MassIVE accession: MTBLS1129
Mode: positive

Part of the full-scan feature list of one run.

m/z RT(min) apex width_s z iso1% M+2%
159.968 0.53 1.1e4 6 - - -
188.128 0.53 6.5e3 2 - - -
316.103 0.53 5.1e3 2 - - -
167.013 0.53 4.7e3 8 - - -
334.116 0.53 4.4e3 3 - - -
160.133 0.53 1.1e4 2 - - -
202.038 0.53 7.1e3 2 - - -
263.012 0.54 4.1e3 2 - - -
186.112 0.54 2.2e4 2 - - -
112.050 0.54 2.0e4 2 - - -
327.066 0.54 1.6e4 2 1 15 -
266.073 0.54 1.1e4 1 - - -
196.985 0.54 9.1e3 2 - - -
146.027 0.54 8.7e3 3 - - -
368.992 0.54 6.9e3 2 - - -
259.134 0.54 3.5e3 2 - - -
236.073 0.55 1.1e4 3 - - -
324.059 0.55 8.3e3 2 - - -
192.159 0.55 8.2e3 2 - - -
362.009 0.55 6.3e3 3 - - -
346.039 0.55 5.8e3 2 - - -
361.184 0.55 5.5e3 2 - - -
427.091 0.55 4.2e3 3 - - -
203.139 0.55 2.3e4 1 - - -
234.028 0.55 1.2e4 3 - - -
316.990 0.55 3.7e3 3 - - -
244.971 0.55 3.2e3 3 - - -
169.035 0.56 3.0e4 2 - - -
237.027 0.56 2.2e4 2 - - -
113.963 0.56 2.2e4 294 1 6 4
170.012 0.56 2.1e4 3 - - -
226.961 0.56 2.0e4 3 - - -
110.009 0.56 1.8e4 9 - - -
201.007 0.56 1.5e4 2 - - -
152.002 0.56 1.5e4 3 1 6 -
278.054 0.56 1.4e4 2 - - -
110.974 0.56 1.2e4 3 - - -
309.049 0.56 1.1e4 2 1 11 -
136.023 0.56 9.5e3 2 - - -
139.018 0.56 9.1e3 8 - - -
154.989 0.56 8.0e3 173 - - -
206.034 0.56 7.4e3 2 - - -
277.032 0.56 6.3e3 5 - - -
279.092 0.56 6.1e3 8 - - -
154.033 0.56 5.2e3 3 - - -
173.010 0.56 4.5e3 2 - - -
365.006 0.56 4.2e3 2 1 17 -
297.014 0.56 4.1e3 2 - - -
229.049 0.56 4.0e3 2 - - -
459.010 0.56 3.8e3 2 - - -
249.046 0.56 3.7e3 4 - - -
231.082 0.56 3.6e3 3 - - -
346.997 0.56 1.9e4 2 - - -
167.509 0.56 5.7e3 3 - - -
158.504 0.56 5.5e3 3 - - -
377.024 0.56 4.8e3 2 1 27 -
302.971 0.57 1.1e4 3 - - -
393.001 0.57 7.6e3 3 - - -
354.937 0.57 4.1e3 3 - - -
96.044 0.58 6.8e3 2 - - -
441.111 0.58 4.4e3 3 - - -
265.023 0.59 2.4e4 4 - - -
439.011 0.59 4.1e3 3 - - -
324.045 0.59 1.4e4 2 1 14 -
308.089 0.60 1.1e4 3 1 11 7
401.061 0.60 6.4e3 2 - - -
394.984 0.60 4.1e3 3 - - -
317.538 0.60 3.7e3 2 - - -
311.030 0.60 3.1e4 2 1 11 -
409.002 0.60 2.8e4 2 1 12 -
205.021 0.60 2.8e4 3 1 20 13
137.898 0.60 2.6e4 2 - - -
272.970 0.60 2.6e4 3 - - -
292.000 0.60 8.1e3 2 2 25 -
120.019 0.60 7.6e3 3 - - -
288.029 0.60 7.4e3 2 - - -
327.002 0.60 6.8e3 2 1 13 -
216.017 0.60 6.3e3 3 - - -
108.513 0.60 6.0e3 3 - - -
300.007 0.60 3.8e3 3 - - -
208.975 0.60 3.7e3 3 - - -
177.026 0.60 3.3e3 5 - - -
193.003 0.61 2.7e4 3 - - -
272.967 0.61 2.5e4 3 - - -
295.063 0.61 1.7e4 3 1 15 -
156.020 0.61 1.4e4 3 2 14 -
236.970 0.61 1.2e4 3 - - -
117.517 0.61 1.1e4 3 - - -
341.058 0.61 8.1e3 2 1 27 17
239.006 0.61 7.8e3 2 - - -
94.040 0.61 4.4e3 3 - - -
360.017 0.61 3.7e3 2 - - -
280.037 0.61 3.4e3 3 - - -
165.025 0.61 3.4e3 2 - - -
237.989 0.61 2.6e4 3 - - -
126.523 0.61 4.1e3 3 - - -
499.028 0.62 8.7e3 3 1 12 -
350.954 0.62 4.3e3 3 - - -
255.997 0.62 3.4e3 3 - - -
422.026 0.64 7.3e3 3 - - -
404.015 0.64 7.0e3 3 - - -
347.023 0.64 6.6e3 4 - - -
258.943 0.64 5.5e3 2 - - -
213.015 0.64 4.5e3 3 - - -
229.152 0.64 5.9e3 4 - - -
218.980 0.64 3.6e3 15 - - -
229.155 0.65 6.1e3 3 - - -
236.070 0.67 9.3e3 2 - - -
282.119 0.67 1.6e4 3 1 13 -
150.077 0.68 5.8e3 3 - - -
320.946 0.68 4.0e3 4 - - -
227.032 0.68 6.2e3 3 - - -
255.003 0.68 5.8e3 13 - - -
374.104 0.68 3.8e3 4 - - -
236.992 0.69 3.0e4 3 - - -
130.049 0.69 2.0e4 3 - - -
223.032 0.69 8.2e3 3 2 18 -
334.113 0.69 7.3e3 4 1 15 -
232.013 0.69 6.6e3 4 - - -
250.025 0.69 5.8e3 2 - - -
269.529 0.69 4.5e3 3 2 22 -
257.063 0.69 4.3e3 3 - - -
278.020 0.69 4.1e3 3 - - -
370.051 0.69 3.9e3 4 1 14 -
320.030 0.69 3.9e3 3 - - -
158.153 0.69 3.7e3 4 - - -
316.103 0.70 6.9e3 4 - - -
296.031 0.70 5.2e3 3 - - -
390.071 0.70 4.5e3 4 - - -
288.962 0.70 4.2e3 2 - - -
247.044 0.70 3.6e3 7 - - -
227.066 0.73 3.9e3 3 - - -
156.040 0.74 3.8e3 49 - - -
130.966 0.75 1.1e4 85 - - -
236.073 0.76 1.2e4 5 - - -
203.034 0.76 1.5e4 12 - - -
236.070 0.76 1.3e4 6 - - -
206.048 0.79 1.8e4 5 - - -
412.982 0.82 9.0e3 6 - - -
380.997 0.82 9.1e3 6 1 11 -
181.025 0.82 8.0e3 3 - - -
258.130 0.82 4.5e3 11 - - -
152.056 0.83 2.9e4 8 - - -
590.092 0.83 4.7e3 3 1 25 -
213.510 0.83 4.6e3 7 - - -
203.007 0.84 1.1e4 1 - - -
388.067 0.84 8.5e3 6 - - -
364.063 0.84 5.8e3 8 - - -
397.004 0.84 5.1e3 6 - - -
171.534 0.84 2.4e4 6 - - -
313.051 0.84 2.3e4 6 1 19 16
405.058 0.84 1.2e4 4 1 11 -
347.039 0.84 1.0e4 6 - - -
180.540 0.84 6.2e3 6 - - -
386.084 0.84 3.6e3 3 2 39 -
399.003 0.84 3.3e3 7 - - -
264.051 0.85 1.5e4 4 2 23 -
162.529 0.85 1.3e4 6 2 14 -
346.018 0.85 1.3e4 6 - - -
573.099 0.85 9.4e3 4 1 21 -
251.084 0.85 9.3e3 5 - - -
210.018 0.85 8.0e3 6 1 8 -
196.986 0.85 6.8e3 6 - - -
527.093 0.85 4.7e3 3 1 19 -
625.067 0.85 3.9e3 4 1 26 -
345.001 0.85 3.8e3 6 - - -
430.989 0.85 3.3e3 7 - - -
428.953 0.85 3.2e3 7 - - -
268.060 0.85 1.8e4 5 - - -
283.024 0.85 1.0e4 6 - - -
192.007 0.85 7.5e3 6 - - -
373.560 0.85 3.7e3 3 2 49 -
301.075 0.85 3.3e3 9 1 29 -
464.096 0.86 1.1e4 3 1 18 -
204.061 0.87 6.9e3 4 - - -
95.049 0.87 1.8e4 4 - - -
91.054 0.87 1.5e4 4 1 7 -
266.033 0.88 2.8e4 4 - - -
317.997 0.88 5.9e3 4 1 17 -
401.101 0.88 5.1e3 3 - - -
121.064 0.88 4.1e3 4 - - -
349.986 0.88 5.0e3 5 - - -
230.184 0.90 3.6e3 2 1 17 -
189.007 0.92 3.7e3 3 - - -
86.096 0.93 9.4e3 3 1 6 -
230.187 0.93 3.6e3 8 - - -
275.090 0.93 3.5e3 3 - - -
216.053 0.93 1.5e4 3 - - -
132.101 0.93 1.2e4 3 1 9 -
236.989 0.95 3.2e3 6 - - -
257.975 0.97 1.0e4 7 1 22 17
254.997 0.97 4.1e3 3 - - -
239.966 0.97 3.5e3 4 - - -
176.036 0.98 1.1e4 3 - - -
250.080 0.98 3.3e3 7 - - -
86.096 1.01 1.8e4 3 1 5 -
301.143 1.01 8.2e3 2 - - -
233.043 1.01 6.3e3 2 - - -
234.065 1.01 5.9e3 4 - - -
319.153 1.01 5.7e3 2 - - -
292.083 1.01 4.9e3 4 - - -
229.087 1.01 4.7e3 4 - - -
318.015 1.01 3.6e3 3 - - -
399.111 1.01 3.5e3 2 - - -
275.090 1.01 9.9e3 4 - - -
347.149 1.01 8.9e3 3 1 17 -
300.005 1.01 8.5e3 4 - - -
327.056 1.01 6.9e3 4 - - -
359.041 1.01 6.2e3 4 1 17 -
470.180 1.01 4.9e3 3 1 22 -
200.077 1.01 4.8e3 4 - - -
432.240 1.01 4.7e3 3 - - -
360.180 1.01 4.0e3 3 1 18 -
232.029 1.01 3.4e3 4 - - -
316.055 1.02 3.1e4 1 - - -
88.954 1.02 2.4e4 1 - - -
141.001 1.02 1.7e4 1 - - -
77.039 1.02 1.2e4 1 - - -
188.920 1.02 1.1e4 2 - - -
194.153 1.02 9.5e3 81 - - -
220.876 1.02 7.2e3 3 - - -
350.834 1.02 7.0e3 2 - - -
368.846 1.02 6.2e3 2 - - -
267.056 1.04 6.6e3 3 - - -
385.128 1.05 1.0e4 5 - - -
267.059 1.05 7.3e3 3 - - -
613.158 1.05 1.8e4 5 1 22 12
651.106 1.05 5.9e3 5 - - -
345.029 1.06 1.3e4 4 2 29 -
484.116 1.06 7.2e3 5 1 20 11
337.040 1.06 4.6e3 4 2 38 -
318.067 1.06 4.5e3 3 2 41 -
169.045 1.11 4.2e3 39 - - -
141.957 1.13 1.9e4 77 - - -
255.000 1.14 4.4e3 4 - - -
231.907 1.14 4.0e3 18 - - -
172.999 1.14 3.9e3 58 - - -
274.965 1.15 4.5e3 18 - - -
255.945 1.18 1.0e4 21 - - -
158.961 1.20 5.9e3 25 - - -
158.027 1.20 2.2e4 199 - - -
325.919 1.21 3.4e3 15 - - -
357.078 1.22 3.7e3 47 - - -
218.151 1.23 8.5e3 14 - - -
239.966 1.24 4.7e3 11 - - -
290.086 1.27 1.1e4 5 1 11 -
255.945 1.27 1.1e4 6 - - -
136.061 1.27 2.5e4 5 - - -
239.969 1.29 4.3e3 3 - - -
348.069 1.30 2.2e4 6 1 11 -
195.962 1.31 5.4e3 37 - - -
289.926 1.34 6.5e3 61 - - -
239.962 1.34 4.2e3 3 - - -
308.955 1.34 3.4e3 22 - - -
272.933 1.36 4.5e3 28 - - -
236.070 1.36 2.3e4 27 - - -
325.915 1.38 3.2e3 7 - - -
110.008 1.39 1.6e4 77 - - -
159.968 1.40 1.4e4 77 - - -
255.942 1.40 1.1e4 8 - - -
231.907 1.40 4.5e3 5 - - -
257.975 1.41 1.3e4 25 - - -
231.904 1.41 3.9e3 4 - - -
239.962 1.44 3.8e3 5 - - -
322.054 1.46 8.0e3 7 - - -
308.046 1.47 1.1e4 8 - - -
135.029 1.48 4.2e3 6 - - -
306.081 1.49 2.7e4 7 - - -
309.042 1.49 6.8e3 8 - - -
154.021 1.49 4.2e3 6 - - -
258.130 1.49 4.1e3 10 - - -
284.099 1.49 1.6e4 7 - - -
229.152 1.49 4.8e3 5 1 12 -
368.052 1.49 4.6e3 3 - - -
574.161 1.50 1.7e4 4 1 20 5
412.077 1.50 1.0e4 6 1 29 -
429.067 1.50 8.7e3 7 1 20 -
559.392 1.50 6.8e3 3 - - -
388.038 1.50 3.4e3 7 1 18 -
220.999 1.50 2.4e4 6 1 8 -
159.027 1.50 1.4e4 8 - - -
371.050 1.50 9.7e3 6 - - -
269.086 1.50 7.4e3 7 1 12 -
119.035 1.50 7.3e3 6 - - -
482.998 1.50 6.0e3 7 1 20 -
621.122 1.50 3.6e3 4 1 40 -
638.109 1.50 3.5e3 5 - - -
193.001 1.51 6.5e3 3 - - -
237.989 1.51 4.6e3 7 - - -
370.028 1.51 4.0e3 7 - - -
337.061 1.51 3.7e3 6 - - -
316.055 1.52 3.0e4 1 - - -
198.941 1.52 1.3e4 1 - - -
77.039 1.52 1.2e4 2 - - -
285.103 1.52 1.2e4 2 - - -
318.878 1.52 1.1e4 2 - - -
88.023 1.52 8.5e3 23 - - -
280.097 1.52 8.3e3 2 - - -
231.907 1.52 7.8e3 27 - - -
100.111 1.52 7.0e3 2 - - -
220.875 1.52 6.7e3 3 - - -
368.846 1.52 5.2e3 1 - - -
350.830 1.52 5.1e3 2 - - -
467.023 1.52 4.3e3 3 - - -
458.859 1.52 3.7e3 2 - - -
216.950 1.52 3.3e3 15 - - -
239.962 1.54 3.7e3 3 1 27 -
254.997 1.55 3.9e3 2 - - -
215.092 1.57 7.0e3 134 - - -
255.942 1.58 1.0e4 3 - - -
158.961 1.59 5.5e3 12 - - -
171.992 1.66 4.2e3 87 - - -
157.103 1.68 3.3e3 5 - - -
236.986 1.70 3.6e3 5 - - -
145.000 1.70 5.3e3 73 - - -
220.023 1.71 1.5e4 53 - - -
255.000 1.71 4.9e3 3 - - -
130.016 1.72 4.8e3 93 - - -
357.076 1.72 3.8e3 20 - - -
308.955 1.72 3.6e3 20 - - -
162.006 1.73 5.8e3 72 - - -
108.536 1.73 5.3e3 51 - - -
290.086 1.73 3.9e3 4 - - -
291.964 1.73 3.7e3 53 - - -
147.988 1.73 3.4e3 60 - - -
128.019 1.74 3.0e4 88 - - -
203.034 1.74 2.4e4 53 - - -
187.055 1.74 1.5e4 54 - - -
118.121 1.74 1.0e4 50 1 8 -
338.948 1.74 3.8e3 49 - - -
257.975 1.74 1.4e4 19 - - -
290.944 1.74 1.4e4 52 - - -
254.997 1.74 5.5e3 17 - - -
195.961 1.74 4.7e3 10 - - -
273.955 1.75 2.9e4 54 - - -
204.044 1.75 5.0e3 52 - - -
185.559 1.75 4.0e3 77 - - -
160.987 1.76 1.7e4 177 - - -
79.018 1.76 1.3e4 54 - - -
274.965 1.76 5.3e3 34 - - -
134.116 1.77 2.1e4 8 1 7 -
334.025 1.77 3.8e3 3 2 31 -
247.167 1.78 4.2e3 7 - - -
293.072 1.78 4.1e3 3 1 13 -
250.080 1.78 3.6e3 6 - - -
137.044 1.78 2.3e4 4 - - -
275.073 1.78 1.7e4 3 - - -
291.050 1.78 1.1e4 3 - - -
159.026 1.78 5.9e3 2 - - -
262.163 1.78 3.7e3 3 - - -
920.273 1.79 4.9e3 3 2 82 -
350.659 1.80 3.8e3 3 2 38 -
236.989 1.80 3.4e3 2 - - -
255.942 1.81 1.3e4 3 - - -
239.966 1.82 5.6e3 13 - - -
302.177 1.83 3.3e3 3 2 35 -
246.202 1.84 4.3e3 2 - - -
192.064 1.85 1.6e4 3 1 12 -
209.091 1.85 8.8e3 3 - - -
146.058 1.85 8.5e3 2 - - -
174.053 1.85 3.7e3 3 - - -
258.130 1.85 3.5e3 12 - - -
167.011 1.86 1.0e4 23 - - -
334.518 1.87 5.7e3 2 - - -
630.084 1.87 1.7e4 2 1 19 8
346.033 1.87 1.7e4 2 2 26 -
542.067 1.87 1.4e4 2 1 15 -
327.060 1.87 1.4e4 2 2 25 -
355.037 1.87 1.4e4 2 2 23 -
136.061 1.87 1.3e4 3 - - -
112.050 1.87 1.1e4 3 - - -
653.111 1.87 1.1e4 2 1 21 -
668.031 1.87 7.7e3 2 - - -
388.010 1.87 5.6e3 2 - - -
278.071 1.87 5.0e3 2 - - -
338.047 1.87 4.9e3 2 2 25 -
397.012 1.87 3.6e3 2 2 31 -
375.551 1.87 3.4e3 2 2 26 -
652.060 1.87 3.3e3 2 - - -
153.039 1.88 1.3e4 2 - - -
669.104 1.88 7.9e3 2 1 18 -
354.026 1.88 6.9e3 3 2 24 -
294.536 1.88 4.7e3 4 2 24 -
307.063 1.89 6.2e3 2 - - -
124.086 1.89 3.4e3 15 - - -
479.580 1.89 1.2e4 2 2 43 -
498.553 1.89 6.7e3 2 2 50 -
485.283 1.89 5.6e3 2 1 33 -
263.071 1.90 1.9e4 4 1 12 -
254.161 1.90 3.9e3 2 - - -
310.176 1.90 5.4e3 7 1 21 -
654.097 1.90 3.6e3 2 - - -
302.000 1.91 8.2e3 3 - - -
572.136 1.91 5.8e3 2 - - -
272.021 1.91 4.8e3 3 - - -
391.094 1.91 4.4e3 3 - - -
352.002 1.91 4.2e3 3 1 16 -
118.064 1.91 2.8e4 2 - - -
369.112 1.91 2.4e4 2 1 15 -
149.059 1.91 2.2e4 2 1 11 -
